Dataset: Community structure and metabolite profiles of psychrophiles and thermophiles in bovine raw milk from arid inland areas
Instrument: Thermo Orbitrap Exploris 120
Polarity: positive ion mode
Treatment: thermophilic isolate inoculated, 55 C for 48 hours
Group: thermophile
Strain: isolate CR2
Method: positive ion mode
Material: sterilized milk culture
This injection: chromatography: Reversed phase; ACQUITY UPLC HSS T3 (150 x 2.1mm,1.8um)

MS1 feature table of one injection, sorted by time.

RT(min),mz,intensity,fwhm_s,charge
0.66,256.940,2.6e5,4,-
0.66,275.988,2.3e5,3,-
0.66,455.908,2.3e5,3,-
0.66,292.926,2.2e5,3,-
0.66,285.927,2.1e5,2,-
0.66,415.886,2.1e5,2,-
0.66,286.924,2.1e5,3,-
0.66,614.849,1.6e5,2,-
0.66,238.954,1.5e5,2,-
0.66,245.957,1.4e5,4,-
0.66,416.882,1.3e5,3,-
0.66,139.012,1.2e5,4,-
0.66,168.051,5.8e5,4,-
0.66,572.837,5.7e5,3,1
0.66,325.953,4.7e5,2,-
0.66,130.522,4.4e5,3,-
0.66,284.926,4.2e5,3,-
0.66,137.007,4.1e5,3,-
0.66,171.006,4.0e5,3,-
0.66,558.858,3.8e5,2,-
0.66,282.031,3.4e5,3,-
0.66,406.402,3.2e5,3,2
0.66,441.931,2.9e5,3,-
0.66,484.892,2.9e5,3,-
0.66,513.888,2.8e5,3,-
0.66,588.813,2.8e5,3,-
0.66,123.484,2.8e5,3,-
0.66,464.392,2.7e5,2,-
0.66,298.009,2.7e5,3,-
0.66,463.392,2.7e5,2,2
0.66,202.971,2.6e5,3,-
0.66,128.520,2.5e5,3,-
0.66,277.948,2.5e5,3,-
0.66,500.869,2.4e5,2,-
0.66,483.905,2.4e5,2,-
0.66,106.490,2.4e5,2,-
0.66,270.920,2.1e5,3,-
0.66,133.976,2.0e5,3,-
0.66,358.417,1.9e5,3,-
0.66,111.519,1.9e5,3,-
0.66,140.028,1.8e5,3,-
0.66,486.889,1.8e5,3,-
0.66,139.510,1.8e5,4,-
0.66,240.953,1.8e5,5,-
0.66,168.010,1.7e5,3,-
0.66,398.413,1.6e5,2,-
0.66,402.903,1.3e5,3,-
0.66,367.422,1.3e5,3,-
0.67,147.990,5.4e5,3,-
0.67,261.970,4.8e5,3,-
0.67,528.865,4.3e5,3,-
0.67,387.935,4.2e5,2,-
0.67,259.937,4.1e5,3,-
0.67,230.890,3.8e5,4,-
0.67,143.002,3.4e5,3,-
0.67,476.867,3.1e5,2,-
0.67,380.897,2.8e5,3,-
0.67,414.391,2.6e5,1,-
0.67,270.946,2.5e5,3,-
0.67,258.964,2.4e5,3,-
0.67,220.944,2.4e5,3,-
0.67,432.401,2.3e5,2,-
0.67,148.515,1.8e5,3,-
0.67,449.896,1.8e5,2,-
0.67,332.965,1.7e5,3,-
0.67,313.951,1.7e5,3,-
0.67,462.849,1.6e5,1,-
0.67,105.003,1.3e5,4,-
0.67,471.380,5.0e5,2,2
0.67,185.984,4.8e5,4,-
0.67,414.885,4.7e5,3,-
0.67,184.028,4.1e5,3,-
0.67,423.396,3.7e5,2,-
0.67,182.903,3.7e5,3,-
0.67,136.509,3.2e5,3,-
0.67,118.984,2.7e5,3,-
0.67,349.412,2.3e5,2,-
0.67,256.983,2.0e5,2,-
0.67,199.927,2.0e5,3,-
0.67,215.994,1.4e5,5,-
0.67,318.913,1.1e5,2,-
0.68,237.909,5.0e5,3,-
0.68,474.833,4.9e5,3,-
0.68,445.826,3.9e5,2,-
0.68,236.921,2.9e5,3,-
0.68,296.971,2.8e5,2,-
0.68,366.405,2.7e5,2,-
0.68,289.927,2.7e5,6,-
0.68,415.407,2.7e5,2,2
0.68,104.030,2.4e5,3,-
0.68,114.478,2.2e5,1,-
0.68,357.400,2.0e5,2,-
0.68,321.940,1.6e5,2,-
0.68,177.007,1.2e5,2,-
0.68,266.911,9.9e4,3,-
0.68,273.917,2.7e5,4,-
0.68,219.898,2.2e5,5,-
0.68,417.831,1.8e5,3,-
0.68,132.489,1.7e5,3,-
0.68,130.492,1.6e5,3,-
0.68,159.965,1.2e5,3,-
0.68,251.930,1.1e5,2,-
0.68,415.390,1.0e5,1,-
0.68,461.803,8.5e4,2,-
0.69,110.542,5.4e5,4,-
0.69,247.893,4.8e5,5,-
0.69,356.895,2.5e5,4,-
0.69,310.432,1.7e5,2,-
0.69,197.927,1.7e5,3,-
0.69,146.500,1.5e5,4,-
0.69,401.875,1.2e5,2,-
0.69,349.855,1.1e5,2,-
0.69,266.938,3.5e5,3,-
0.69,293.899,3.3e5,2,-
0.69,316.915,2.8e5,5,-
0.69,141.984,1.4e5,2,-
0.69,117.960,1.4e5,2,-
0.69,139.963,1.1e5,3,-
0.69,163.941,9.5e4,1,-
0.69,196.928,8.2e4,1,-
0.70,243.922,5.5e5,2,-
0.70,225.912,4.6e5,3,-
0.70,172.978,1.5e5,3,-
0.70,204.967,1.3e5,2,-
0.70,231.971,1.2e5,1,-
0.70,303.884,1.1e5,2,-
0.70,111.969,9.9e4,2,-
0.70,130.008,9.3e4,1,-
0.70,276.897,7.3e4,1,-
0.70,154.486,6.9e4,1,-
0.70,228.945,1.6e5,1,-
0.70,142.962,7.2e4,1,-
0.71,396.886,1.9e5,1,-
0.71,538.878,5.5e5,1,1
0.71,284.938,3.1e5,1,-
0.71,318.938,3.0e5,1,1
0.71,170.958,2.6e5,2,-
0.71,366.866,2.2e5,2,-
0.71,386.925,2.2e5,1,-
0.71,454.913,2.1e5,1,-
0.71,268.961,2.1e5,1,-
0.71,600.848,1.7e5,1,-
0.71,298.878,1.7e5,1,-
0.71,548.838,1.5e5,1,-
0.71,193.974,1.4e5,2,-
0.71,173.079,1.2e5,6,-
0.71,389.872,1.1e5,2,-
0.71,736.820,1.1e5,1,-
0.71,804.805,1.1e5,2,-
0.71,300.916,1.1e5,2,-
0.71,872.793,9.3e4,2,-
0.71,355.873,8.1e4,3,-
0.71,261.131,6.7e4,5,-
0.72,486.867,4.7e5,2,-
0.72,554.855,4.0e5,1,-
0.72,606.865,4.0e5,1,-
0.72,622.842,3.6e5,2,-
0.72,674.852,3.5e5,1,-
0.72,742.839,3.0e5,1,1
0.72,758.816,2.8e5,2,-
0.72,690.829,2.7e5,2,-
0.72,826.803,2.1e5,2,-
0.72,810.827,2.0e5,1,-
0.72,946.803,1.7e5,1,-
0.72,434.853,1.7e5,2,-
0.72,798.827,1.6e5,1,-
0.72,502.841,1.5e5,2,-
0.72,473.837,1.5e5,2,-
0.72,413.267,1.3e5,4,-
0.72,570.828,1.2e5,2,-
0.72,706.802,1.1e5,2,-
0.72,321.885,1.1e5,2,-
0.72,541.825,1.0e5,2,-
0.72,774.788,1.0e5,1,-
0.72,450.824,8.4e4,2,-
0.72,761.821,8.1e4,2,-
0.72,290.917,7.6e4,3,-
0.72,393.298,6.8e4,4,-
0.72,423.861,6.8e4,3,-
0.72,680.869,5.6e5,2,1
0.72,748.857,4.7e5,2,1
0.72,644.833,4.6e5,2,-
0.72,968.797,3.9e5,1,-
0.72,816.845,3.1e5,1,1
0.72,185.115,2.7e5,4,-
0.72,884.833,2.6e5,1,-
0.72,665.862,2.6e5,1,-
0.72,775.829,2.3e5,1,-
0.72,236.907,2.2e5,3,-
0.72,733.848,2.2e5,1,-
0.72,699.854,2.1e5,1,-
0.72,894.790,2.0e5,2,-
0.72,479.854,1.8e5,3,-
0.72,246.110,1.8e5,2,-
0.72,869.823,1.8e5,1,-
0.72,411.866,1.8e5,3,-
0.72,835.830,1.8e5,1,-
0.72,417.880,1.8e5,3,-
0.72,971.805,1.6e5,1,-
0.72,553.855,1.5e5,3,-
